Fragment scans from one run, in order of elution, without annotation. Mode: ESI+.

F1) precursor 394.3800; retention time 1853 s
123.0757: 0.05
151.1330: 0.06
154.1687: 0.05
208.2425: 0.03
296.3104: 0.04
310.3108: 0.04
334.3224: 0.08
335.4112: 0.07
336.3432: 0.14
352.3685: 0.04
358.4278: 0.14
362.3291: 0.08
364.4442: 0.04
366.4428: 0.06
376.4224: 1.00
377.3499: 0.54

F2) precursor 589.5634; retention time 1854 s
227.2245: 0.08
255.2740: 0.08
271.3075: 0.23
306.2927: 1.00
311.3071: 0.46
391.3997: 0.08
427.2722: 0.08
433.5193: 0.09
459.5039: 0.08
489.4669: 0.11
501.4091: 0.07
502.5461: 0.35
503.5295: 0.11
504.3237: 0.12
505.3568: 0.20
513.4670: 0.08
515.6875: 0.08
529.5163: 0.24
530.3664: 0.08
531.4512: 0.25
544.4518: 0.09
545.4385: 0.15
547.2312: 0.07
548.4697: 0.08
553.4649: 0.13
566.9290: 0.07
571.4692: 0.99
572.5379: 0.25

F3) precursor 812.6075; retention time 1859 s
199.1830: 0.66
208.0338: 0.06
227.2351: 1.00
331.2335: 0.04
359.3079: 0.04
605.7332: 0.05
627.6881: 0.06
725.6339: 0.07
753.7174: 0.04
794.6858: 0.04
795.6786: 0.09

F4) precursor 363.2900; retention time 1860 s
99.1222: 0.21
109.1178: 0.08
123.1045: 0.08
149.0060: 0.19
191.1864: 0.08
195.1769: 0.10
209.2397: 0.06
219.2332: 0.06
223.2113: 0.08
233.1447: 0.12
237.2201: 0.11
247.0728: 0.59
249.2470: 0.06
251.2190: 0.11
265.2212: 0.22
279.2779: 0.13
289.2434: 0.09
293.2982: 0.07
303.3402: 0.09
305.3718: 0.26
307.2110: 0.25
317.3409: 0.07
321.3578: 0.10
327.2787: 0.15
335.2571: 0.07
344.4109: 0.09
345.3383: 1.00
346.1873: 0.10

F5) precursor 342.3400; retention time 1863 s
97.1014: 0.05
118.0865: 0.03
282.3151: 0.35
298.3101: 0.04
300.3257: 0.90
324.3257: 0.36
342.3364: 1.00

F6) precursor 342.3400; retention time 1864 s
255.2808: 0.03
268.3021: 0.16
284.3437: 0.03
298.2993: 0.06
300.3362: 0.85
314.3129: 0.09
324.3714: 1.00
325.2948: 0.17

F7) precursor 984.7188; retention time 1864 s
199.1328: 0.16
213.1485: 0.54
225.1483: 0.11
309.2788: 1.00

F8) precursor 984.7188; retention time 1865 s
213.1599: 0.11
225.1765: 0.07
309.3274: 1.00
335.4027: 0.06
353.4008: 0.08
441.3826: 0.07
903.9227: 0.04
920.9386: 0.07
935.8431: 0.20

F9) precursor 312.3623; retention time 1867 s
97.1251: 0.16
118.1346: 0.04
145.0051: 0.04
150.1938: 0.06
166.1725: 0.04
167.1825: 0.04
177.9540: 0.04
186.2183: 0.06
192.2336: 0.06
214.2311: 0.19
227.1544: 0.06
250.1459: 0.09
254.3124: 0.40
267.3007: 0.10
276.3474: 0.31
277.2866: 0.04
294.3163: 1.00
295.2519: 0.24

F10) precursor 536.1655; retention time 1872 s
149.0448: 0.48
167.0553: 0.19
221.0842: 0.10
223.0633: 0.10
225.0424: 0.03
239.0947: 0.06
281.0509: 0.54
299.0615: 1.00
341.0174: 0.06
344.9760: 0.20
359.0283: 0.15
415.0362: 0.44
503.1065: 0.03

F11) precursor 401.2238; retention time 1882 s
275.2586: 0.04
300.3632: 0.04
345.1900: 1.00
346.1823: 0.06
356.3820: 0.07
365.4339: 0.03
383.3735: 0.36
384.3390: 0.04

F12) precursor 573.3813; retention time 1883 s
287.2516: 0.09
307.3330: 0.07
419.4244: 0.17
433.3639: 0.08
457.4736: 0.08
461.4404: 1.00
476.5289: 0.11
488.1367: 0.26
489.2148: 0.08
497.4936: 0.08
499.4689: 0.12
510.5461: 0.11
512.7333: 0.10
513.5886: 0.18
514.6102: 0.11
515.6057: 0.20
516.4531: 0.11
517.3993: 0.26
528.6174: 0.15
537.0255: 0.13
537.6859: 0.12
538.4686: 0.10
541.7403: 0.08
554.5098: 0.28
555.5018: 0.87
556.4997: 0.28
563.9783: 0.07
564.7283: 0.20

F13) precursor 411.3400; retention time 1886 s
155.1686: 0.09
156.1070: 0.08
217.1598: 0.10
225.1824: 0.09
267.2260: 0.11
281.2060: 0.05
283.3390: 0.04
287.2027: 0.11
299.3104: 0.13
309.3650: 0.09
313.3678: 0.03
327.3523: 0.05
337.3230: 0.10
351.3843: 0.11
352.4191: 0.07
354.2991: 0.04
355.2990: 0.71
356.3034: 0.11
365.4518: 0.03
367.6680: 0.03
368.7868: 0.06
369.4334: 0.05
379.4029: 0.04
392.3957: 0.15
393.4129: 1.00
394.3846: 0.17

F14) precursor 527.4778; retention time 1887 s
283.3504: 0.06
341.2761: 0.22
393.1273: 0.11
407.4460: 0.06
423.3845: 0.06
425.4698: 0.11
442.3629: 0.17
443.3159: 0.06
453.4695: 0.07
464.5075: 0.11
466.4052: 0.06
467.3800: 0.26
468.4017: 0.08
469.4488: 0.30
471.3340: 0.35
472.2813: 0.06
480.5055: 0.08
482.4315: 0.09
483.5897: 0.10
485.3045: 0.06
492.5491: 0.06
495.5110: 0.12
509.4825: 1.00
510.4545: 0.52
511.1576: 0.11
511.8715: 0.07
518.9500: 0.98
519.5733: 0.37

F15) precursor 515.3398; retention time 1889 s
347.1417: 0.04
403.2030: 0.18
441.2552: 0.35
459.2653: 1.00

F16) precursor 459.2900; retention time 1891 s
347.1424: 0.08
402.2269: 0.32
403.2318: 1.00
441.2544: 0.13

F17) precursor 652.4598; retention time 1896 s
194.9784: 0.14
196.1323: 1.00
547.4763: 0.10
565.5151: 0.12
567.3336: 0.03
634.5701: 0.04
635.6115: 0.09

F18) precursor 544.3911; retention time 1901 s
227.2199: 0.13
283.3453: 0.04
383.4572: 0.07
406.4116: 0.04
431.5300: 0.04
432.4380: 1.00
457.3578: 0.96
459.2657: 0.24
462.3803: 0.04
467.2759: 0.05
470.2749: 0.05
481.5520: 0.10
484.0043: 0.14
485.4993: 0.06
486.4863: 0.04
487.4608: 0.11
488.4830: 0.17
498.7213: 0.07
499.7169: 0.10
500.5400: 0.04
508.2640: 0.05
509.4449: 0.13
515.0588: 0.05
516.6065: 0.04
525.8870: 0.21
526.5610: 0.55
527.4252: 0.26
535.8608: 0.05

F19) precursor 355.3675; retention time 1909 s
103.0649: 0.34
104.0036: 0.13
175.0631: 0.17
176.1316: 0.20
229.1487: 0.07
243.1078: 0.06
267.0517: 0.04
268.0982: 0.04
270.2854: 0.05
271.2705: 0.07
281.2419: 0.05
285.2966: 0.04
295.3441: 0.08
296.3338: 0.30
297.2156: 0.06
298.2658: 0.05
299.3128: 0.20
309.3304: 0.04
311.2948: 0.03
313.3425: 0.07
319.2790: 0.08
320.3684: 0.04
327.2404: 0.16
337.2958: 1.00
339.1993: 0.03

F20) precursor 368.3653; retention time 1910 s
294.3483: 0.05
295.3545: 0.40
298.3001: 0.03
308.3813: 0.13
326.4062: 0.15
350.3995: 1.00
351.3966: 0.06

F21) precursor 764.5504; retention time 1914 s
184.0576: 0.03
199.1115: 0.69
227.1430: 1.00
459.4350: 0.03
487.2604: 0.05
579.6113: 0.06
623.5734: 0.04
746.0861: 0.04
746.8396: 0.12
747.6285: 0.58

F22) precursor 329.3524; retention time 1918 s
135.1282: 0.11
155.0769: 0.04
163.1776: 0.06
175.1023: 0.03
183.1261: 0.05
189.2015: 0.12
191.1532: 0.05
201.1082: 0.04
203.2020: 0.48
217.2580: 0.14
227.2291: 0.04
231.2816: 0.08
236.2366: 0.04
237.1645: 0.04
241.0125: 0.03
244.0345: 0.05
250.9833: 0.13
253.0215: 0.28
255.2625: 0.14
259.2680: 0.07
268.3286: 0.16
269.3028: 0.16
273.2167: 0.20
284.3212: 1.00
285.3014: 0.22
293.2241: 0.05
311.3205: 0.74
312.2969: 0.22

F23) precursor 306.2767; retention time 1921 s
84.1183: 0.06
110.1360: 0.06
113.1094: 0.08
113.9488: 0.07
123.1244: 0.06
137.0596: 0.14
138.0710: 0.08
139.0597: 0.07
149.1380: 0.15
151.1704: 0.06
163.1369: 0.07
165.1849: 0.14
166.1786: 0.06
173.0536: 0.06
195.0766: 0.10
206.1891: 0.09
224.2032: 0.15
228.2027: 0.07
234.1974: 0.06
243.1262: 0.12
246.2461: 0.20
249.1423: 0.12
260.2935: 0.09
264.1942: 0.07
278.2567: 0.26
287.2619: 0.19
288.2571: 1.00
289.0910: 0.35

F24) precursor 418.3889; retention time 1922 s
95.0884: 0.07
97.1066: 0.05
99.0716: 0.03
111.1518: 0.05
113.0367: 0.33
131.0107: 1.00
132.1194: 0.05
149.1115: 0.03
153.0397: 0.03
163.1994: 0.04
297.3299: 0.04
317.3449: 0.04
362.2750: 0.06
372.7583: 0.04
383.3227: 0.05
400.3498: 0.29
401.4185: 0.10

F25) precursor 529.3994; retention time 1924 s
249.1622: 0.05
353.4231: 0.06
356.3732: 0.06
357.1973: 0.05
359.4084: 0.04
403.4030: 0.07
417.4216: 0.06
429.1119: 0.05
441.4409: 0.11
442.4155: 0.04
444.3276: 0.07
448.4281: 0.06
457.5089: 0.07
466.4327: 0.07
469.4789: 0.17
471.5604: 0.17
473.3537: 0.80
474.2678: 0.07
484.5271: 0.08
486.1753: 0.04
487.4190: 0.06
492.8646: 0.07
493.5323: 0.11
494.4875: 0.10
497.2430: 0.09
511.4728: 1.00
512.5266: 0.39
517.8145: 0.04

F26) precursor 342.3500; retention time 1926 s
95.1116: 0.03
97.0879: 0.04
267.2881: 0.03
268.3158: 0.08
279.2860: 0.06
282.3499: 0.07
286.3529: 0.14
297.3076: 0.09
298.3340: 0.06
300.2692: 0.04
324.3994: 1.00
325.3227: 0.34

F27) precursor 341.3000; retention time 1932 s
81.0843: 0.18
83.0830: 0.12
85.1131: 0.07
95.1136: 0.23
97.0742: 0.23
109.1230: 0.21
111.1111: 0.20
123.1275: 0.17
125.1344: 0.04
137.0921: 0.15
151.1975: 0.06
165.1655: 0.05
193.2466: 0.03
249.2978: 0.11
267.2823: 0.45
285.3222: 1.00
323.3653: 0.14

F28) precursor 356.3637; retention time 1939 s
115.0154: 0.06
185.0426: 0.04
189.1379: 0.09
217.2004: 0.04
229.2145: 0.04
231.1487: 1.00
245.2009: 0.19
247.2251: 0.04
259.2158: 0.05
265.2614: 0.07
266.2715: 0.04
269.2699: 0.10
273.3023: 0.07
275.2328: 0.04
283.2614: 0.06
287.3316: 0.05
296.3474: 0.32
297.3108: 0.18
299.1672: 0.08
301.2748: 0.08
310.2979: 0.06
311.3267: 0.26
312.2885: 0.08
315.2443: 0.04
325.2816: 0.07
339.2683: 0.91
340.2402: 0.25
340.9989: 0.04

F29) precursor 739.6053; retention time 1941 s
381.1605: 0.10
399.3623: 0.43
497.4731: 0.12
533.7566: 0.11
552.6058: 0.13
598.7020: 0.17
611.5743: 0.10
619.5228: 0.12
637.1187: 0.11
641.6328: 0.27
645.7576: 0.13
652.3037: 0.11
654.4175: 0.16
655.0822: 0.19
663.6501: 0.20
665.6696: 0.69
679.5199: 0.26
680.3629: 0.30
681.5033: 0.20
693.6395: 0.13
694.5814: 0.11
703.5493: 0.30
704.5864: 0.13
707.5710: 0.14
709.6425: 0.20
721.6653: 1.00
722.4730: 0.46
728.4924: 0.20

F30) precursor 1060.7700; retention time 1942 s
227.1767: 1.00
271.2459: 0.07
359.2662: 0.12
403.3582: 0.03
1043.9373: 0.15

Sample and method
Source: Homo sapiens
Instrument: LTQ Orbitrap Velos
Method: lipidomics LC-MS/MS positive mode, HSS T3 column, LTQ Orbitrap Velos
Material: primary human airway epithelial cells
Time: 0 h
Treatment: icMERS-CoV infection
Study: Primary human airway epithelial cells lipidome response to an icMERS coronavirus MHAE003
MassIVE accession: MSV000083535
